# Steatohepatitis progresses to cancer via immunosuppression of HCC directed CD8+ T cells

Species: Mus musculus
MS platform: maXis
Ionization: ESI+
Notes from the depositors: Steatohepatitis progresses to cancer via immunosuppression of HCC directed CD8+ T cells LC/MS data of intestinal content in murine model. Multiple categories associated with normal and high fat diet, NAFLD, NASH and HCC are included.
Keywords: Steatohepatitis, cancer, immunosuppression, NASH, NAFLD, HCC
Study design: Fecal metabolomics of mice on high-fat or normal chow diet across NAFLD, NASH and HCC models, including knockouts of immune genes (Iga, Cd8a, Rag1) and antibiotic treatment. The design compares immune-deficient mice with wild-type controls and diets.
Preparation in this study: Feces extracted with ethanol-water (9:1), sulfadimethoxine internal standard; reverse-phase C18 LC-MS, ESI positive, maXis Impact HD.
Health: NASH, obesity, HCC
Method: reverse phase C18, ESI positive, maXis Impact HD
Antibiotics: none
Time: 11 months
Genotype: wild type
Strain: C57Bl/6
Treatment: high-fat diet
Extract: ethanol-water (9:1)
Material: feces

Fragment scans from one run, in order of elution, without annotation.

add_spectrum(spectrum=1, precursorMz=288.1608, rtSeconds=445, mass=[184.0737, 277.1538, 268.1471, 240.0973, 124.9998, 86.1012, 154.9426, 286.1686, 162.9433, 210.9664, 159.0372, 267.8481, 241.0983, 93.0683, 248.9801, 139.0358, 258.0420, 285.0572, 156.8788, 276.8973, 199.0573, 233.0639], I=[100.0, 52.7, 51.4, 47.9, 31.0, 19.8, 17.2, 15.0, 13.7, 12.8, 11.8, 11.2, 10.9, 9.6, 9.3, 8.9, 8.6, 8.6, 8.3, 8.3, 8.0, 8.0])

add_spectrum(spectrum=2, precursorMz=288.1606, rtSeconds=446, mass=[240.0989, 268.1498, 184.0752, 277.1568, 263.8952, 118.9230, 158.0509, 266.9534, 277.1297, 121.1059, 139.0042, 275.1352, 139.0345, 276.9011, 119.0861, 190.0035, 215.1246, 98.9871, 216.9774, 258.0406, 181.0313, 259.0086], I=[100.0, 91.1, 83.7, 46.7, 40.0, 36.3, 34.1, 34.1, 30.4, 25.9, 25.9, 23.7, 22.2, 22.2, 21.5, 21.5, 21.5, 20.7, 20.7, 20.7, 20.0, 20.0])

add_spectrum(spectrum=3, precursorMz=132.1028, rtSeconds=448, mass=[132.1031, 86.0990, 111.0227, 129.0280, 99.0171, 115.9656, 98.0069, 120.0279, 116.9699], I=[100.0, 59.3, 10.0, 10.0, 9.4, 9.4, 8.0, 7.4, 6.2])

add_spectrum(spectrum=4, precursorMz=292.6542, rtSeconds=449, mass=[240.1018, 184.0759, 136.9345, 118.9183, 104.1108, 190.9656, 259.2393, 210.9346, 256.1411, 272.0797, 217.8604, 263.1148, 95.0868, 210.9658, 238.1172, 164.9819, 213.9413, 117.0676, 239.2434, 264.9973, 289.1533, 167.0369], I=[100.0, 66.7, 65.6, 52.7, 50.5, 44.1, 39.8, 36.5, 36.5, 31.2, 29.0, 29.0, 28.0, 28.0, 28.0, 26.9, 26.9, 25.8, 25.8, 25.8, 25.8, 24.7])

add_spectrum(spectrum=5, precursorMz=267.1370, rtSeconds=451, mass=[136.9328, 154.9434, 228.9791, 210.9702, 202.8925, 172.9520, 192.9576, 239.1557, 118.9240, 256.1402, 247.1104, 255.8206, 196.0929, 130.0259, 170.0194, 185.0099, 220.0505, 227.9733, 255.1495, 257.1616, 128.9651, 182.8825], I=[100.0, 94.5, 48.2, 41.2, 29.2, 27.6, 25.6, 25.6, 23.1, 22.1, 18.1, 16.6, 15.1, 14.6, 14.6, 14.1, 14.1, 13.6, 13.6, 13.1, 12.1, 12.1])

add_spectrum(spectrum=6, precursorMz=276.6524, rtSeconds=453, mass=[104.1097, 188.9243, 228.9850, 109.0831, 258.0124, 222.0985, 239.2453, 175.9186, 112.9948, 194.9499, 81.0708, 136.9354, 245.1146, 270.9702, 275.1039, 186.9307, 213.0430, 239.8175, 197.0816, 95.0868, 162.9495, 205.0352], I=[100.0, 84.6, 73.8, 67.7, 64.6, 61.5, 52.3, 50.8, 49.2, 49.2, 46.1, 46.1, 44.6, 44.6, 44.6, 41.5, 41.5, 41.5, 40.0, 38.5, 38.5, 38.5])

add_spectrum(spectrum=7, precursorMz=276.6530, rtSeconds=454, mass=[125.0012, 184.0789, 268.1621, 230.9412, 196.9283, 118.9231, 83.0849, 104.1064, 234.9987, 163.0128, 270.9594, 127.1479, 167.0410, 241.0959, 254.9842, 95.0878, 136.9395, 195.0087, 208.0073, 237.9844, 267.8214, 239.2428], I=[100.0, 89.6, 79.3, 75.9, 70.7, 65.5, 63.8, 63.8, 63.8, 55.2, 55.2, 53.5, 53.5, 46.6, 46.6, 44.8, 44.8, 44.8, 37.9, 36.2, 36.2, 34.5])

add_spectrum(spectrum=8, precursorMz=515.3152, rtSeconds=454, mass=[459.2484, 515.3147, 104.1081, 313.2727, 460.2516, 146.9819, 86.0980, 478.3282, 184.0734, 479.3311, 180.9578, 240.1005], I=[100.0, 93.4, 63.5, 16.1, 14.7, 11.6, 10.0, 9.1, 5.1, 4.1, 3.8, 3.0])

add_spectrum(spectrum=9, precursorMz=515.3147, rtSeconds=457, mass=[459.2498, 104.1073, 515.3162, 313.2774, 460.2534, 86.0980, 146.9834, 162.9462, 478.3238, 478.2687, 496.3449, 240.1034, 455.8091, 213.9567, 314.2768, 374.1967, 473.2580, 475.2214, 476.3503, 481.2285, 180.9551, 226.9450], I=[100.0, 66.3, 45.5, 31.2, 24.5, 9.1, 8.3, 7.6, 7.1, 6.2, 6.1, 5.3, 5.0, 4.5, 4.1, 4.0, 4.0, 4.0, 3.8, 3.8, 3.7, 3.7])

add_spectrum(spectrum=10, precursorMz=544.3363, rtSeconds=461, mass=[544.3345, 184.0747, 146.9807, 339.2887, 485.2584, 541.3388, 340.2938, 542.3397, 541.8347, 486.2747, 104.1104, 528.3334, 86.1023, 124.9983, 240.0992, 339.2186, 485.2175, 487.2777, 338.6825, 510.2706, 395.4797, 331.6762], I=[100.0, 66.4, 31.9, 31.3, 19.3, 12.2, 11.2, 6.8, 6.3, 6.0, 5.9, 5.8, 5.1, 4.7, 4.2, 3.3, 3.1, 3.1, 3.0, 3.0, 2.9, 2.8])

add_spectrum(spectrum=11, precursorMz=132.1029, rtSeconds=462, mass=[132.1029, 86.0969, 112.0175, 87.1009, 116.9780, 113.9622, 121.9721, 115.9645], I=[100.0, 28.6, 22.1, 12.1, 9.0, 8.3, 8.3, 7.9])

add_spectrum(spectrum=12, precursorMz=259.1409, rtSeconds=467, mass=[154.9437, 172.9511, 136.9304, 228.9766, 257.1508, 118.9220, 241.1804, 248.1199, 210.9641, 253.9027, 212.9844, 197.0830, 240.0333, 85.0484, 187.9370, 175.8784, 190.9619, 132.9618, 136.9124, 137.9414, 244.9905, 212.9427], I=[100.0, 58.1, 53.0, 26.1, 22.6, 20.5, 16.2, 16.2, 12.8, 12.8, 11.5, 11.1, 10.7, 9.4, 9.4, 9.0, 9.0, 8.5, 8.1, 7.7, 7.7, 7.3])

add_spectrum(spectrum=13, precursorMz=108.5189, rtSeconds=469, mass=[87.0054, 97.0148, 96.0109], I=[100.0, 86.2, 46.6])

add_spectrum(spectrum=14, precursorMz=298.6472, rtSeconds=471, mass=[278.1463, 156.8894, 95.0860, 136.9319, 202.7911, 263.2371, 121.1002, 149.0095, 183.1104, 86.0970, 158.0381, 219.2021, 123.1198, 125.1361, 149.1029, 186.2214, 213.0798, 283.2570, 161.1346, 281.0469, 177.0179, 232.9283], I=[100.0, 89.1, 87.5, 81.2, 73.4, 71.9, 62.5, 57.8, 56.2, 50.0, 50.0, 46.9, 43.8, 43.8, 43.8, 43.8, 43.8, 43.8, 42.2, 42.2, 40.6, 40.6])

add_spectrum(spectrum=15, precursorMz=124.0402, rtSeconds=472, mass=[124.0397, 113.9642, 100.0220, 115.9650], I=[100.0, 20.4, 12.3, 9.7])

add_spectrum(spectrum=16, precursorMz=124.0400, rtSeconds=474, mass=[124.0415, 113.9638, 78.0393, 90.9488], I=[100.0, 29.0, 13.2, 10.1])

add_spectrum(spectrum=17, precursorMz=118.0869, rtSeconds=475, mass=[118.0882, 107.0248], I=[100.0, 13.4])

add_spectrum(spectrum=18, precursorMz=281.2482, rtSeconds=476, mass=[133.1029, 149.0426, 175.1493, 165.1633, 251.1276, 149.1298, 186.0361, 105.9824, 163.1429, 263.2408, 176.9244, 263.2089, 269.9804, 236.1391, 135.1169, 178.0502, 153.1664, 165.1305, 192.9055, 110.0781, 207.1732, 222.9655], I=[100.0, 85.9, 74.4, 71.8, 62.8, 57.7, 56.4, 50.0, 48.7, 48.7, 46.1, 44.9, 43.6, 42.3, 41.0, 39.7, 38.5, 38.5, 37.2, 35.9, 35.9, 35.9])

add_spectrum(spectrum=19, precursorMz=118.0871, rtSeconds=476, mass=[118.0885, 113.9615], I=[100.0, 4.9])

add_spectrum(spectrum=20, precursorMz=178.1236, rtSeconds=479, mass=[178.1258, 119.0475, 131.0007, 163.9630, 83.0626, 119.0239], I=[100.0, 18.6, 10.0, 8.9, 8.6, 4.1])

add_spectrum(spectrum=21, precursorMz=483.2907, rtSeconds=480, mass=[443.2505, 483.2871, 313.2751, 459.2225, 444.2545, 136.9303, 145.9974, 104.1082, 477.2307, 480.3403, 292.3041, 176.9934, 290.9313, 270.9330, 155.0118, 350.1620, 460.2174, 120.9735, 175.0549, 308.9396, 291.2358, 314.2753], I=[100.0, 37.4, 21.4, 19.2, 15.1, 14.1, 13.4, 11.8, 11.7, 11.0, 10.8, 10.1, 9.9, 9.1, 8.9, 8.7, 8.6, 6.9, 6.7, 6.3, 6.2, 5.8])

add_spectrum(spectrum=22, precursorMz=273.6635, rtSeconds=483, mass=[136.9320, 104.1063, 154.9392, 135.9256, 162.9447, 124.9988, 248.9491, 162.9160, 207.9966, 210.9670, 246.9888, 249.9068, 171.1368, 211.0809, 249.0494, 87.1008, 249.8862, 198.9688, 272.0240, 254.2489, 257.2327, 147.0498], I=[100.0, 56.2, 50.6, 47.2, 38.2, 33.7, 33.7, 32.6, 31.5, 31.5, 31.5, 31.5, 30.3, 30.3, 30.3, 28.1, 28.1, 25.9, 25.9, 24.7, 24.7, 23.6])

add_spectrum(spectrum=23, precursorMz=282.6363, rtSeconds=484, mass=[271.1255, 228.9798, 262.1203, 280.1294, 263.2411, 246.9881, 136.9302, 192.9592, 161.1386, 95.0917, 189.1597, 259.8957, 228.9492, 234.9259, 247.9941, 172.9490, 251.0033, 261.8956, 118.9219, 161.0099, 275.1578, 81.0735], I=[100.0, 75.9, 56.3, 40.6, 26.8, 23.8, 20.7, 19.5, 18.4, 18.0, 17.2, 14.9, 14.2, 13.8, 13.4, 13.0, 13.0, 12.6, 12.3, 12.3, 11.9, 11.1])

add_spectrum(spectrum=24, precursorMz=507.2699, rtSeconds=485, mass=[507.2709, 313.2747, 104.1086, 195.0026, 184.0735, 176.9919, 125.0005, 415.2271, 240.1053, 181.0233, 504.2603, 314.2715, 365.3054, 269.0357, 504.3455, 433.2272, 237.1039, 445.2708, 446.7321, 505.3476, 426.2817, 489.2569], I=[100.0, 22.6, 20.9, 20.4, 19.8, 8.6, 6.3, 4.0, 3.8, 3.6, 3.3, 3.3, 3.1, 2.3, 2.3, 2.2, 2.1, 2.0, 2.0, 2.0, 1.8, 1.8])

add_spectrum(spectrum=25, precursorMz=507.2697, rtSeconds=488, mass=[507.2728, 184.0715, 339.2899, 104.1075, 195.0021, 176.9914, 313.2731, 464.1881, 504.3395, 124.9985, 307.2683, 505.3290, 420.2029, 314.0930, 269.0397, 314.2816, 334.2113, 424.1698, 167.0101, 504.3764, 279.9156, 495.1363], I=[100.0, 32.4, 27.9, 25.1, 17.5, 13.2, 13.2, 12.7, 11.4, 8.4, 8.4, 8.4, 7.6, 7.4, 7.3, 6.9, 6.9, 6.9, 6.4, 6.4, 6.3, 6.3])

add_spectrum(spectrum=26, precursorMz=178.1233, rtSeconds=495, mass=[178.1203, 137.9212, 167.0235, 149.0131, 153.9309, 119.0523, 130.9930, 118.9702, 173.9462, 135.9235], I=[100.0, 21.7, 17.7, 13.3, 12.8, 10.6, 10.6, 9.7, 8.9, 6.6])

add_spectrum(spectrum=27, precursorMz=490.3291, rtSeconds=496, mass=[490.3262, 318.3155, 487.3409, 472.3194, 336.3304, 173.0206, 319.3200, 416.2841, 419.1723, 249.1894, 122.1095, 229.1924, 293.1725, 473.3216, 81.9624, 384.8394, 281.1008, 429.1558, 453.0867, 188.0133, 473.3587, 142.9810], I=[100.0, 18.9, 16.1, 13.8, 12.1, 11.4, 8.5, 7.0, 6.5, 6.1, 5.8, 5.5, 5.3, 5.3, 5.2, 5.0, 4.8, 4.2, 4.2, 4.1, 4.1, 3.9])

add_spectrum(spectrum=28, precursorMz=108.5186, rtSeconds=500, mass=[87.0048, 78.0003, 82.0003, 95.0319, 86.0054, 96.0093], I=[100.0, 51.9, 34.9, 31.1, 29.2, 28.3])

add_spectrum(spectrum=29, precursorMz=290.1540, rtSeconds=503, mass=[271.9808, 213.9552, 269.9824, 226.9442, 267.2715, 95.0863, 244.9534, 170.9128, 273.9744, 230.9548, 195.9443, 109.0994, 166.9210, 123.0802, 82.0758, 215.9548, 110.1057, 113.1364, 166.0172, 188.8816, 181.9536, 99.1149], I=[100.0, 85.6, 60.6, 44.5, 38.1, 32.2, 25.9, 23.7, 23.3, 22.0, 18.2, 16.5, 16.5, 16.1, 15.3, 14.8, 14.0, 13.6, 13.6, 13.6, 13.1, 12.7])

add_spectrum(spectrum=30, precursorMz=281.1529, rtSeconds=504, mass=[270.1476, 154.9459, 136.9326, 228.9761, 118.9216, 279.1480, 190.9654, 220.0900, 172.9550, 259.8977, 231.9039, 239.1317, 155.0510, 126.1006, 267.1028, 278.8555, 207.2103, 230.9919, 254.0126, 210.9657, 215.9870, 140.9956], I=[100.0, 77.2, 69.5, 47.3, 38.3, 34.1, 33.5, 29.3, 23.4, 23.4, 22.2, 21.0, 19.8, 19.2, 17.4, 16.8, 15.0, 15.0, 14.4, 13.8, 13.2, 12.6])
